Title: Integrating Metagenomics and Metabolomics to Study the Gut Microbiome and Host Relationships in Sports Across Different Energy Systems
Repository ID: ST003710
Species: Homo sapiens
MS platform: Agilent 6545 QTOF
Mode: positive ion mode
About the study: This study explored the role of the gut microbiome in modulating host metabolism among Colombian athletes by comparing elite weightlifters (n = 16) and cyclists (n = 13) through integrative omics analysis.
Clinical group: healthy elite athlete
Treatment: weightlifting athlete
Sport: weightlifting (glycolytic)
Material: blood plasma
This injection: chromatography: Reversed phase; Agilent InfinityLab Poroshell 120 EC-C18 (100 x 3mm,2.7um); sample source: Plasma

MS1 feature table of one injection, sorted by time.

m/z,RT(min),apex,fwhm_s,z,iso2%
327.069,1.95,1.9e3,7,-,-
293.116,1.99,1.8e3,9,-,-
98.060,2.00,4.1e3,7,-,-
156.975,2.00,1.5e3,12,-,-
73.938,2.02,1.6e3,11,-,-
158.962,2.02,1.2e3,4,-,-
90.948,2.04,8.3e3,302,-,-
116.976,2.07,1.2e3,8,-,-
128.950,2.09,1.4e3,15,-,-
99.958,2.10,1.5e3,83,-,-
55.935,2.12,3.0e3,63,-,-
88.952,2.12,1.2e3,27,-,-
195.113,2.15,6.6e3,5,1,-
98.060,2.15,1.7e3,4,-,-
77.941,2.15,1.4e3,18,-,-
106.992,2.20,2.9e3,86,-,-
118.943,2.22,2.1e3,10,-,-
72.946,2.24,2.5e3,36,-,-
959.964,2.24,1.4e3,24,-,-
105.935,2.28,5.7e3,61,-,-
130.966,2.28,1.4e3,15,-,-
122.054,2.32,1.8e3,4,-,-
91.956,2.32,1.2e3,9,-,-
924.015,2.33,4.2e3,294,-,-
181.072,2.35,8.3e3,4,1,-
124.051,2.35,6.9e3,4,-,-
184.076,2.35,1.2e3,4,-,-
89.940,2.37,2.4e3,63,-,-
67.998,2.40,1.3e3,11,-,-
136.062,2.43,1.6e3,4,-,-
117.935,2.43,1.5e3,15,-,-
128.050,2.45,2.2e3,6,-,-
128.061,2.45,1.3e3,7,-,-
189.089,2.47,6.6e3,7,-,-
103.054,2.47,5.9e3,5,-,-
127.054,2.47,5.3e3,5,-,-
116.050,2.47,5.2e3,5,-,-
189.100,2.47,4.7e3,6,-,-
463.107,2.47,3.7e3,4,1,-
550.099,2.47,3.5e3,6,-,-
409.187,2.47,3.0e3,4,-,-
157.076,2.47,2.9e3,5,-,-
105.070,2.47,2.9e3,7,-,-
141.057,2.47,2.7e3,5,-,-
147.077,2.47,2.7e3,5,-,-
77.039,2.47,2.7e3,7,-,-
227.079,2.47,2.4e3,5,-,-
147.087,2.47,2.3e3,5,-,-
140.049,2.47,2.2e3,5,-,-
754.190,2.47,1.9e3,4,1,-
145.097,2.47,1.9e3,6,-,-
145.107,2.47,1.5e3,5,-,-
158.060,2.47,1.2e3,5,-,-
116.070,2.47,1.1e3,7,-,-
158.084,2.48,1.9e3,6,-,-
243.052,2.50,1.5e3,7,-,-
60.987,2.60,6.9e3,190,-,-
959.966,2.60,1.4e3,23,-,-
73.945,2.61,6.1e3,205,-,-
98.951,2.61,1.2e3,29,-,-
102.013,2.61,1.2e3,19,-,-
77.941,2.68,1.4e3,16,-,-
132.044,2.70,3.3e3,5,-,-
79.006,2.71,1.1e3,58,-,-
99.959,2.75,1.6e3,20,-,-
128.951,2.76,1.8e3,9,-,-
121.072,2.76,1.6e3,276,-,-
160.085,2.76,1.5e3,42,-,-
173.039,2.76,1.4e3,5,-,-
85.945,2.78,1.7e3,29,-,-
302.197,2.78,1.7e3,10,-,-
72.946,2.80,2.3e3,26,-,-
72.961,2.80,1.2e3,458,-,-
244.155,2.85,2.2e3,4,-,-
485.359,2.85,1.8e3,20,1,-
123.117,2.85,1.4e3,13,-,-
102.092,2.86,2.2e3,22,-,-
133.051,2.88,1.3e3,5,-,-
134.060,2.90,2.7e3,5,-,-
132.045,2.90,2.1e3,7,-,-
100.957,2.90,1.8e3,5,-,-
303.023,2.91,1.5e3,10,-,-
75.974,2.93,1.2e3,15,-,-
143.073,2.94,4.4e3,4,-,-
170.060,2.94,3.4e3,5,-,-
117.058,2.94,2.4e3,6,-,-
117.935,2.94,1.5e3,17,-,-
117.070,2.94,1.4e3,7,-,-
96.938,2.94,1.4e3,5,-,-
247.144,2.96,6.9e3,4,1,-
142.065,2.96,2.4e3,5,-,-
115.055,2.96,1.9e3,7,-,-
160.075,2.96,1.6e3,6,-,-
317.150,3.01,1.2e3,6,-,-
197.129,3.03,3.4e3,4,-,-
120.081,3.03,2.3e3,5,-,-
97.953,3.03,1.4e3,26,-,-
73.937,3.03,1.2e3,7,-,-
156.975,3.03,1.1e3,8,-,-
98.984,3.06,1.3e3,10,-,-
70.942,3.08,2.2e3,12,-,-
67.998,3.08,1.3e3,19,-,-
173.039,3.14,1.3e3,6,-,-
202.108,3.21,2.9e3,11,-,-
187.096,3.23,3.4e3,4,-,-
105.044,3.23,2.6e3,4,-,-
87.925,3.23,1.4e3,12,-,-
95.049,3.24,1.6e3,5,-,-
145.050,3.24,1.2e3,8,-,-
102.092,3.27,3.7e3,13,-,-
302.196,3.27,1.8e3,7,-,-
402.213,3.27,1.3e3,13,-,-
293.191,3.27,1.2e3,9,-,-
123.117,3.29,2.6e3,7,-,-
316.212,3.29,1.3e3,6,-,-
76.943,3.31,1.3e3,9,-,-
287.100,3.32,7.8e3,4,-,-
147.077,3.32,2.1e3,3,-,-
303.074,3.32,2.0e3,4,-,-
136.076,3.34,2.0e3,5,-,-
72.954,3.41,2.2e3,459,-,-
72.946,3.44,2.3e3,99,-,-
243.007,3.46,1.2e3,21,-,-
959.965,3.47,1.5e3,27,-,-
331.166,3.49,2.1e3,3,-,-
174.186,3.51,1.8e3,20,1,-
340.259,3.54,1.7e3,18,-,-
599.391,3.59,1.6e3,6,1,-
97.008,3.60,2.8e3,4,-,-
371.227,3.65,2.2e3,6,1,-
388.255,3.65,1.8e3,7,-,-
280.155,3.67,4.3e3,4,-,-
685.390,3.69,1.6e3,7,-,-
210.135,3.72,1.7e3,3,-,-
99.967,3.74,1.4e3,296,-,-
99.958,3.75,1.6e3,120,-,-
73.938,3.75,1.3e3,10,-,-
123.117,3.80,1.6e3,11,-,-
599.390,3.82,3.4e3,6,1,-
173.108,3.84,1.6e3,14,-,-
93.984,3.85,2.2e3,5,-,-
415.253,3.90,3.2e3,5,1,-
432.281,3.90,2.8e3,6,1,-
67.998,3.90,1.5e3,8,-,-
212.118,3.93,1.9e3,5,-,-
75.974,3.93,1.4e3,14,-,-
156.974,3.97,1.1e3,27,-,-
71.940,3.98,3.1e3,6,-,-
476.306,4.13,5.9e3,4,-,-
75.973,4.15,1.4e3,7,-,-
116.974,4.18,1.2e3,11,-,-
67.998,4.20,1.4e3,7,-,-
699.406,4.22,5.0e3,6,1,-
453.344,4.23,8.1e3,6,1,-
118.943,4.28,1.3e3,13,-,-
959.964,4.28,1.1e3,72,-,-
77.941,4.31,1.2e3,21,-,-
100.945,4.31,1.1e3,5,-,-
520.333,4.33,6.2e3,4,1,-
102.013,4.35,1.4e3,9,-,-
87.924,4.38,1.3e3,5,-,-
112.099,4.45,1.6e3,11,-,-
120.081,4.46,1.3e3,6,-,-
108.914,4.50,1.1e3,6,-,-
109.101,4.51,5.9e3,5,-,-
564.360,4.51,5.2e3,4,-,-
122.054,4.56,1.6e3,14,-,-
130.065,4.61,3.2e3,6,-,-
608.385,4.66,3.6e3,4,-,-
149.059,4.66,1.5e3,4,-,-
58.998,4.69,1.2e3,8,-,-
165.055,4.71,5.0e3,5,1,-
175.075,4.71,2.2e3,3,-,-
346.009,4.71,2.2e3,6,-,-
77.039,4.71,2.0e3,5,-,-
135.080,4.71,1.5e3,7,-,-
221.081,4.73,6.4e3,4,-,-
105.070,4.73,1.8e3,7,-,-
504.301,4.76,2.0e3,5,-,-
119.089,4.76,1.2e3,7,-,-
132.080,4.78,1.2e3,5,-,-
87.924,4.79,1.6e3,13,-,-
304.154,4.79,1.4e3,8,-,-
151.024,4.81,2.2e3,5,-,-
149.046,4.81,1.8e3,6,-,-
652.413,4.81,1.7e3,4,-,-
302.197,4.84,2.0e3,5,-,-
97.953,4.84,1.4e3,11,-,-
140.951,4.94,1.1e3,23,-,-
102.092,4.97,1.9e3,4,-,-
73.938,4.97,1.1e3,18,-,-
114.091,5.01,1.2e3,7,-,-
591.419,5.02,1.7e3,3,-,-
194.118,5.09,4.9e3,28,-,-
592.355,5.11,3.7e3,4,-,-
444.244,5.12,1.8e3,5,-,-
67.999,5.12,1.3e3,7,-,-
93.984,5.19,2.1e3,19,-,-
77.039,5.24,1.5e3,13,-,-
636.380,5.26,4.6e3,4,-,-
122.054,5.26,1.6e3,10,-,-
130.065,5.27,7.9e3,4,1,-
103.055,5.27,1.2e3,12,-,-
99.012,5.29,1.4e3,12,-,-
98.994,5.30,2.7e3,12,-,-
488.270,5.34,3.5e3,4,-,-
601.264,5.37,2.2e3,5,-,-
102.091,5.40,1.5e3,5,-,-
102.947,5.44,1.3e3,18,-,-
959.969,5.44,1.3e3,12,-,-
100.957,5.49,1.4e3,17,-,-
300.146,5.52,4.9e3,4,1,-
532.297,5.52,4.2e3,4,-,-
299.138,5.52,3.9e3,4,-,-
285.124,5.52,3.7e3,4,-,-
293.139,5.52,2.8e3,4,-,-
583.255,5.52,2.3e3,3,-,-
584.263,5.54,2.9e3,4,-,-
279.141,5.54,1.7e3,4,-,-
585.374,5.55,1.7e3,8,-,-
576.323,5.68,5.3e3,4,-,-
118.097,5.73,1.2e3,50,-,-
116.976,5.75,1.1e3,8,-,-
330.227,5.78,1.1e3,3,-,-
97.953,5.80,1.3e3,27,-,-
620.350,5.82,6.4e3,4,1,-
286.202,5.90,5.1e3,4,-,-
72.946,5.92,2.1e3,68,-,-
664.375,5.95,4.5e3,4,-,-
310.202,5.96,5.9e3,6,1,-
133.065,6.01,1.3e3,9,-,-
299.140,6.03,1.7e3,5,-,-
102.947,6.05,1.4e3,8,-,-
206.917,6.06,1.3e3,25,-,-
708.403,6.08,1.3e3,4,-,-
128.951,6.13,1.3e3,5,-,-
130.065,6.20,1.7e3,7,-,-
116.973,6.20,1.2e3,11,-,-
273.222,6.21,3.3e3,4,-,-
255.211,6.21,2.1e3,4,-,-
299.140,6.21,1.9e3,6,-,-
67.998,6.23,1.2e3,6,-,-
128.951,6.28,1.3e3,7,-,-
121.101,6.29,1.3e3,17,-,-
570.310,6.31,5.9e3,4,1,-
121.064,6.31,3.9e3,6,-,-
327.196,6.31,3.4e3,4,-,-
77.039,6.31,1.7e3,7,-,-
122.054,6.31,1.3e3,9,-,-
267.175,6.31,1.1e3,4,-,-
229.145,6.34,7.1e3,4,-,-
255.211,6.34,3.7e3,4,-,-
93.984,6.34,1.7e3,14,-,-
159.117,6.34,1.4e3,5,-,-
144.102,6.34,1.2e3,7,-,-
361.201,6.36,5.1e3,4,-,-
89.940,6.36,2.4e3,4,-,-
105.070,6.46,1.2e3,22,-,-
119.088,6.51,1.2e3,19,-,-
99.958,6.54,1.3e3,49,-,-
312.217,6.56,4.9e3,4,-,-
302.233,6.66,5.9e3,4,-,-
330.229,6.66,1.6e3,6,-,-
221.190,6.67,3.4e3,8,-,-
222.113,6.71,1.5e3,14,-,-
312.217,6.72,4.5e3,4,-,-
412.284,6.74,1.7e3,6,-,-
430.294,6.74,1.4e3,4,-,-
85.945,6.76,2.5e3,11,-,-
102.013,6.77,1.3e3,17,-,-
302.233,6.81,3.1e3,4,-,-
72.946,6.81,2.4e3,73,-,-
99.959,6.81,1.2e3,36,-,-
414.337,6.82,3.2e3,4,-,-
157.050,6.82,2.5e3,7,-,-
299.111,6.84,2.7e3,5,-,-
462.267,6.86,4.0e3,5,-,-
121.072,6.86,1.3e3,39,-,-
498.289,6.87,2.3e3,4,-,-
480.277,6.87,1.5e3,5,-,-
270.280,6.91,1.2e3,6,-,-
89.940,6.95,2.3e3,8,-,-
464.120,6.99,4.2e3,4,-,-
121.101,6.99,2.5e3,4,-,-
209.154,6.99,1.4e3,4,-,-
87.924,6.99,1.3e3,7,-,-
466.121,6.99,1.3e3,4,-,-
473.195,6.99,1.3e3,4,-,-
343.136,6.99,1.2e3,3,-,-
346.009,7.00,1.9e3,5,-,-
489.174,7.00,1.7e3,4,-,-
119.087,7.00,1.6e3,16,-,-
128.950,7.00,1.2e3,29,-,-
101.940,7.00,1.1e3,12,-,-
67.998,7.04,1.3e3,17,-,-
109.101,7.09,2.7e3,4,-,-
302.234,7.12,2.8e3,3,-,-
106.942,7.14,1.9e3,69,-,-
236.163,7.14,1.2e3,9,-,-
121.072,7.14,1.1e3,26,-,-
198.186,7.17,5.1e3,4,-,-
226.180,7.17,4.4e3,4,-,-
163.149,7.17,1.5e3,4,-,-
151.075,7.19,3.2e3,4,-,-
266.173,7.19,2.0e3,6,-,-
430.294,7.24,2.2e3,5,-,-
255.160,7.25,3.4e3,4,-,-
358.259,7.25,2.2e3,5,-,-
209.154,7.25,1.3e3,6,-,-
294.169,7.27,1.2e3,4,1,-
133.102,7.27,1.1e3,4,-,-
283.243,7.28,7.5e3,5,1,-
347.222,7.28,6.6e3,4,-,-
301.253,7.28,2.1e3,4,-,-
338.233,7.28,1.4e3,4,-,-
145.102,7.28,1.3e3,3,-,-
97.953,7.28,1.2e3,9,-,-
95.086,7.30,1.1e3,14,-,-
219.174,7.33,1.9e3,4,-,-
149.060,7.33,1.4e3,8,-,-
161.096,7.35,1.2e3,6,-,-
414.300,7.37,4.5e3,5,-,-
55.935,7.37,2.9e3,14,-,-
358.260,7.37,2.1e3,5,-,-
105.033,7.37,1.3e3,9,-,-
77.941,7.38,1.5e3,22,-,-
777.692,7.42,2.7e3,4,-,-
75.974,7.43,1.4e3,12,-,-
255.211,7.45,2.0e3,7,-,-
485.357,7.45,1.1e3,6,-,-
414.301,7.50,7.2e3,5,1,-
246.152,7.50,3.0e3,4,-,-
165.054,7.50,1.3e3,11,-,-
163.076,7.52,4.8e3,3,-,-
919.784,7.52,4.7e3,8,-,-
195.102,7.52,2.6e3,4,-,-
829.322,7.52,2.6e3,11,-,-
715.724,7.52,2.2e3,15,-,-
948.427,7.52,1.5e3,14,-,-
829.447,7.53,6.4e3,10,-,-
512.268,7.53,6.1e3,4,1,-
139.039,7.53,5.0e3,4,-,-
663.964,7.53,4.5e3,13,-,-
81.938,7.53,4.3e3,38,-,-
919.925,7.53,3.9e3,10,-,-
804.937,7.53,3.0e3,13,-,-
920.070,7.53,2.9e3,8,-,-
1072.746,7.53,2.6e3,7,3,-
223.097,7.53,2.4e3,4,-,-
663.762,7.53,2.1e3,5,2,-
346.010,7.53,2.0e3,8,-,-
715.610,7.53,2.0e3,7,3,-
920.210,7.53,1.8e3,12,-,-
107.086,7.53,1.5e3,10,-,-
805.442,7.53,1.3e3,11,-,-
737.957,7.55,6.7e3,10,-,-
737.401,7.55,6.7e3,7,3,-
948.511,7.55,6.3e3,12,-,-
948.654,7.55,5.1e3,8,-,-
947.795,7.55,4.8e3,10,1,-
805.060,7.55,3.4e3,8,-,-
804.811,7.55,2.9e3,8,-,-
664.163,7.55,2.9e3,14,-,-
738.293,7.55,2.6e3,5,-,-
1072.908,7.55,2.2e3,11,-,-
715.500,7.55,2.1e3,10,-,-
804.684,7.55,1.9e3,9,2,-
919.492,7.55,1.5e3,13,-,-
920.352,7.55,1.4e3,7,-,-
664.062,7.57,4.2e3,8,-,-
919.638,7.57,3.7e3,9,1,-
663.863,7.57,2.8e3,7,-,-
257.226,7.57,2.1e3,4,-,-
829.753,7.57,1.8e3,11,-,-
919.499,7.57,1.6e3,10,-,-
737.674,7.57,1.4e3,12,3,-
737.285,7.57,1.4e3,8,-,-
299.139,7.58,5.9e3,4,1,-
568.244,7.58,5.6e3,4,-,-
285.123,7.58,3.8e3,4,-,-
584.261,7.58,3.5e3,3,-,-
947.655,7.58,2.9e3,7,-,-
830.452,7.58,2.7e3,9,-,-
607.252,7.58,2.6e3,4,1,-
638.183,7.58,2.2e3,5,-,-
805.436,7.58,1.3e3,15,-,-
715.832,7.58,1.2e3,14,-,-
947.988,7.58,1.2e3,9,-,-
1073.245,7.60,2.1e3,10,-,-
583.254,7.60,1.8e3,6,-,-
637.174,7.60,1.8e3,4,-,-
639.187,7.60,1.6e3,4,-,-
1073.414,7.60,1.5e3,11,-,-
357.280,7.60,1.3e3,4,-,-
805.313,7.62,2.0e3,15,-,-
1072.573,7.62,1.4e3,7,-,-
328.248,7.63,1.2e3,6,-,-
664.463,7.63,1.2e3,10,-,-
97.008,7.63,1.1e3,9,-,-
209.118,7.65,4.2e3,5,-,-
